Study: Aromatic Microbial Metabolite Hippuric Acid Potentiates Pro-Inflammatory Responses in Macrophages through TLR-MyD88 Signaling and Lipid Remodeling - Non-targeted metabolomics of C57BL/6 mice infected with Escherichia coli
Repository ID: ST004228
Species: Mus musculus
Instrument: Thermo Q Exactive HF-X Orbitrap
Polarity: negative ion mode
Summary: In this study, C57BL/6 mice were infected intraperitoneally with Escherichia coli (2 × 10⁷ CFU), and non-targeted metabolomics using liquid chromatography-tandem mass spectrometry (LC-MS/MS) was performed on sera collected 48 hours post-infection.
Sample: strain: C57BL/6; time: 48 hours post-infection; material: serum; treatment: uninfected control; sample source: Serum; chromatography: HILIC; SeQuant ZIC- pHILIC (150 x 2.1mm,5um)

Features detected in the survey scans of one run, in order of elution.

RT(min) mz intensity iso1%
16.06 897.706 8.0e5 -
16.06 146.980 8.0e5 -
16.06 122.970 7.9e5 -
16.06 190.955 7.0e5 -
16.06 110.216 5.4e5 -
16.06 678.771 5.3e5 -
16.06 427.852 5.2e5 -
16.06 374.370 4.8e5 -
16.06 369.386 4.2e5 -
16.06 100.002 4.1e5 -
16.06 376.907 3.6e5 -
16.06 402.372 3.4e5 -
16.06 185.976 3.1e5 -
16.06 241.922 3.0e5 -
16.08 738.759 3.7e6 14
16.08 430.850 3.2e6 -
16.08 124.002 3.0e6 -
16.08 228.939 1.7e6 19
16.08 334.908 1.1e6 -
16.08 400.881 1.0e6 -
16.08 256.927 8.8e5 -
16.08 744.744 7.9e5 -
16.08 797.727 6.5e5 -
16.08 711.758 6.5e5 -
16.08 91.973 5.2e5 -
16.08 792.243 5.1e5 122
16.08 261.918 3.8e5 -
16.08 228.943 3.8e5 -
16.08 122.957 3.1e5 -
16.08 294.863 2.6e5 -
16.08 290.932 2.3e5 -
16.10 373.868 4.0e6 -
16.10 364.878 3.3e6 -
16.10 930.692 3.2e6 -
16.10 791.741 2.3e6 27
16.10 560.317 2.0e6 40
16.10 580.314 1.8e6 67
16.10 633.296 1.6e6 59
16.10 877.710 1.5e6 -
16.10 246.943 1.5e6 -
16.10 683.441 1.5e6 -
16.10 648.119 1.2e6 -
16.10 686.278 1.2e6 59
16.10 691.762 1.1e6 -
16.10 707.771 1.0e6 -
16.10 601.807 9.6e5 -
16.10 532.815 9.2e5 -
16.10 739.261 8.3e5 63
16.10 789.406 8.1e5 -
16.10 68.090 8.0e5 -
16.10 86.973 7.4e5 -
16.10 696.772 7.1e5 -
16.10 873.380 6.7e5 -
16.10 908.709 6.4e5 -
16.10 86.973 6.3e5 -
16.10 166.953 6.2e5 -
16.10 864.719 5.7e5 -
16.10 771.406 5.5e5 -
16.10 82.975 5.2e5 -
16.10 568.834 5.0e5 -
16.10 153.201 4.1e5 -
16.10 655.291 4.0e5 -
16.10 402.884 4.0e5 -
16.10 309.895 3.9e5 -
16.10 270.943 3.8e5 -
16.10 970.684 3.7e5 -
16.10 180.926 3.5e5 -
16.10 126.711 3.3e5 -
16.10 163.568 3.2e5 -
16.11 526.829 4.6e6 -
16.11 356.904 4.4e6 9
16.11 771.745 3.2e6 17
16.11 446.846 3.0e6 -
16.11 295.406 2.9e6 -
16.11 340.882 2.9e6 -
16.11 654.789 2.8e6 -
16.11 536.814 2.0e6 -
16.11 613.299 1.8e6 -
16.11 552.811 1.7e6 -
16.11 100.218 1.7e6 -
16.11 73.727 1.5e6 -
16.11 83.725 1.4e6 -
16.11 652.791 1.4e6 -
16.11 100.219 1.4e6 -
16.11 605.793 1.3e6 -
16.11 83.726 1.2e6 -
16.11 638.779 1.1e6 -
16.11 658.776 1.0e6 -
16.11 454.352 9.9e5 49
16.11 499.829 9.9e5 -
16.11 394.366 6.7e5 -
16.11 91.972 6.6e5 -
16.11 462.869 6.3e5 -
16.11 447.348 6.2e5 -
16.11 68.091 6.2e5 -
16.11 772.246 6.0e5 89
16.11 67.232 5.5e5 -
16.11 386.860 5.3e5 -
16.11 754.418 5.3e5 -
16.11 296.919 5.1e5 -
